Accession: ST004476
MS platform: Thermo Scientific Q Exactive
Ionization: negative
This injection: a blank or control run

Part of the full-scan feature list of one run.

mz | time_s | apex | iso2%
117.004 | 566 | 7.5e4 | -
119.078 | 566 | 3.8e4 | -
147.024 | 566 | 3.4e4 | -
289.891 | 567 | 6.1e4 | -
91.030 | 568 | 3.7e4 | -
140.966 | 569 | 3.7e4 | -
419.874 | 569 | 2.4e4 | -
356.914 | 569 | 3.7e4 | -
91.030 | 570 | 4.4e4 | -
124.004 | 571 | 2.8e4 | -
121.944 | 571 | 2.2e4 | -
140.963 | 572 | 1.4e5 | -
141.073 | 572 | 6.5e4 | -
146.908 | 572 | 4.3e4 | -
117.004 | 573 | 7.5e4 | -
119.076 | 573 | 4.9e4 | -
357.899 | 573 | 4.4e4 | -
147.023 | 573 | 4.1e4 | -
118.994 | 574 | 4.0e4 | -
141.070 | 576 | 1.4e5 | -
91.030 | 576 | 4.0e4 | -
141.073 | 577 | 6.1e4 | -
124.004 | 578 | 3.1e4 | -
140.965 | 578 | 5.9e4 | -
106.024 | 578 | 3.0e4 | -
91.030 | 580 | 4.5e4 | -
140.963 | 581 | 1.4e5 | -
146.908 | 581 | 4.5e4 | -
223.919 | 582 | 5.3e4 | -
140.963 | 583 | 1.4e5 | -
91.030 | 584 | 4.3e4 | -
119.078 | 584 | 4.1e4 | -
106.025 | 584 | 2.9e4 | -
371.951 | 586 | 2.5e4 | -
268.904 | 587 | 5.1e4 | -
119.076 | 587 | 4.9e4 | -
91.030 | 587 | 4.3e4 | -
251.935 | 587 | 5.0e4 | -
249.956 | 588 | 1.1e5 | -
334.933 | 588 | 4.9e4 | -
140.964 | 588 | 1.2e5 | -
146.910 | 588 | 3.5e4 | -
105.955 | 588 | 2.8e4 | -
374.926 | 589 | 3.1e4 | -
155.064 | 589 | 2.3e4 | -
186.958 | 590 | 1.4e5 | -
316.921 | 590 | 6.5e4 | -
91.030 | 590 | 3.5e4 | -
140.963 | 590 | 1.5e5 | -
150.016 | 591 | 2.9e4 | -
190.967 | 592 | 2.3e4 | -
231.943 | 592 | 1.0e5 | -
124.004 | 592 | 3.2e4 | -
336.912 | 592 | 2.2e4 | -
91.030 | 594 | 3.5e4 | -
106.025 | 594 | 3.0e4 | -
202.029 | 594 | 2.8e4 | -
130.992 | 596 | 2.3e4 | -
119.077 | 596 | 5.3e4 | -
283.931 | 596 | 2.3e4 | -
126.020 | 596 | 2.4e4 | -
271.936 | 597 | 6.0e4 | -
265.929 | 598 | 2.2e4 | -
331.959 | 598 | 3.7e4 | -
91.030 | 599 | 3.5e4 | -
87.020 | 600 | 1.0e5 | -
147.022 | 600 | 4.2e4 | -
312.823 | 600 | 2.3e4 | -
157.994 | 600 | 4.1e4 | -
441.881 | 601 | 2.2e4 | -
124.004 | 602 | 3.7e4 | -
146.910 | 602 | 3.9e4 | -
91.030 | 602 | 3.4e4 | -
162.940 | 603 | 4.6e4 | -
335.917 | 604 | 3.1e4 | -
91.030 | 604 | 3.0e4 | -
401.899 | 604 | 2.7e4 | -
286.906 | 604 | 2.5e4 | -
163.040 | 604 | 2.1e4 | -
141.071 | 606 | 1.7e5 | -
140.965 | 606 | 7.6e4 | -
133.051 | 607 | 7.7e4 | -
91.030 | 607 | 3.8e4 | -
105.955 | 608 | 3.8e4 | -
267.900 | 608 | 4.0e4 | -
118.994 | 608 | 4.8e4 | -
147.023 | 610 | 4.2e4 | -
270.928 | 611 | 2.1e4 | -
123.902 | 611 | 2.4e4 | -
140.962 | 612 | 1.6e5 | -
236.971 | 612 | 1.0e5 | -
162.020 | 612 | 2.5e4 | -
201.928 | 613 | 2.6e4 | -
225.926 | 613 | 2.3e4 | -
91.030 | 613 | 4.5e4 | -
183.037 | 613 | 8.2e4 | -
307.892 | 615 | 2.5e4 | -
225.943 | 615 | 3.2e4 | -
105.954 | 616 | 4.4e4 | -
107.994 | 616 | 4.2e4 | -
106.986 | 616 | 5.8e4 | -
181.014 | 616 | 2.3e4 | -
91.030 | 617 | 3.9e4 | -
146.910 | 617 | 2.5e4 | -
202.026 | 617 | 1.7e5 | -
158.989 | 617 | 7.3e4 | -
119.077 | 617 | 5.5e4 | -
147.024 | 617 | 4.0e4 | -
263.012 | 617 | 2.9e4 | -
209.949 | 618 | 4.8e4 | -
230.948 | 619 | 2.6e4 | -
291.915 | 619 | 2.3e4 | -
91.030 | 619 | 4.1e4 | -
225.994 | 619 | 3.3e4 | -
314.946 | 619 | 6.4e4 | -
135.957 | 619 | 3.7e4 | -
218.006 | 620 | 9.1e4 | -
180.941 | 620 | 3.3e4 | -
118.994 | 620 | 4.9e4 | -
304.086 | 620 | 4.2e4 | -
232.975 | 620 | 1.0e5 | -
240.964 | 621 | 3.9e4 | -
283.029 | 621 | 5.8e4 | -
206.974 | 621 | 2.4e4 | -
140.964 | 622 | 1.7e5 | -
256.995 | 622 | 4.3e4 | -
299.006 | 622 | 3.7e4 | -
76.012 | 623 | 2.1e4 | -
204.000 | 623 | 3.8e4 | -
220.996 | 623 | 3.6e4 | -
280.957 | 623 | 2.9e4 | -
215.129 | 623 | 2.2e4 | -
118.994 | 624 | 4.4e4 | -
313.935 | 624 | 2.2e4 | -
234.158 | 624 | 2.2e4 | -
235.973 | 624 | 4.7e4 | -
232.082 | 624 | 2.3e4 | -
203.029 | 624 | 3.4e4 | -
132.030 | 625 | 6.4e4 | -
229.953 | 625 | 4.4e4 | -
140.965 | 625 | 7.5e4 | -
143.035 | 625 | 3.1e4 | -
199.038 | 626 | 5.6e4 | -
119.076 | 626 | 5.0e4 | -
129.019 | 626 | 1.0e5 | -
156.943 | 626 | 3.6e4 | -
241.018 | 626 | 3.1e4 | -
144.030 | 626 | 2.5e4 | -
264.925 | 626 | 2.3e4 | -
515.102 | 627 | 7.0e4 | -
246.930 | 627 | 3.6e4 | -
118.993 | 627 | 5.3e4 | -
222.968 | 627 | 2.2e4 | -
250.940 | 628 | 6.9e4 | -
180.958 | 628 | 3.7e4 | -
132.982 | 628 | 1.3e5 | -
141.071 | 628 | 7.7e4 | -
143.915 | 628 | 5.1e4 | -
130.051 | 628 | 3.3e4 | -
328.984 | 628 | 3.0e4 | -
90.971 | 628 | 1.7e5 | -
228.958 | 628 | 6.7e4 | -
222.915 | 628 | 4.0e4 | -
122.993 | 628 | 3.4e4 | -
74.994 | 628 | 2.7e4 | -
201.113 | 629 | 5.9e4 | -
312.940 | 629 | 2.3e4 | -
117.004 | 629 | 9.9e4 | -
204.913 | 629 | 8.0e4 | -
124.004 | 629 | 2.6e4 | -
237.091 | 630 | 1.2e5 | -
328.022 | 630 | 5.7e4 | -
518.102 | 630 | 4.6e4 | -
127.026 | 630 | 2.6e4 | -
172.025 | 630 | 2.1e4 | -
116.035 | 630 | 1.7e5 | -
171.066 | 630 | 1.1e5 | -
149.045 | 630 | 3.6e4 | -
158.009 | 630 | 3.4e4 | -
227.067 | 630 | 2.5e4 | -
125.097 | 630 | 2.4e4 | -
114.980 | 630 | 2.4e4 | -
217.108 | 630 | 2.1e4 | -
139.999 | 631 | 6.1e4 | -
146.046 | 631 | 2.5e4 | -
105.019 | 631 | 4.5e4 | -
187.061 | 631 | 3.9e4 | -
160.949 | 631 | 2.2e4 | -
146.910 | 631 | 2.2e4 | -
80.012 | 631 | 5.4e4 | -
292.061 | 631 | 3.0e4 | -
154.966 | 631 | 2.9e4 | -
295.024 | 631 | 2.6e4 | -
249.018 | 631 | 2.4e4 | -
185.020 | 632 | 3.4e4 | -
95.010 | 632 | 3.2e4 | -
169.123 | 632 | 2.2e4 | -
307.024 | 634 | 7.1e4 | -
158.970 | 634 | 4.0e4 | -
106.024 | 635 | 2.8e4 | -
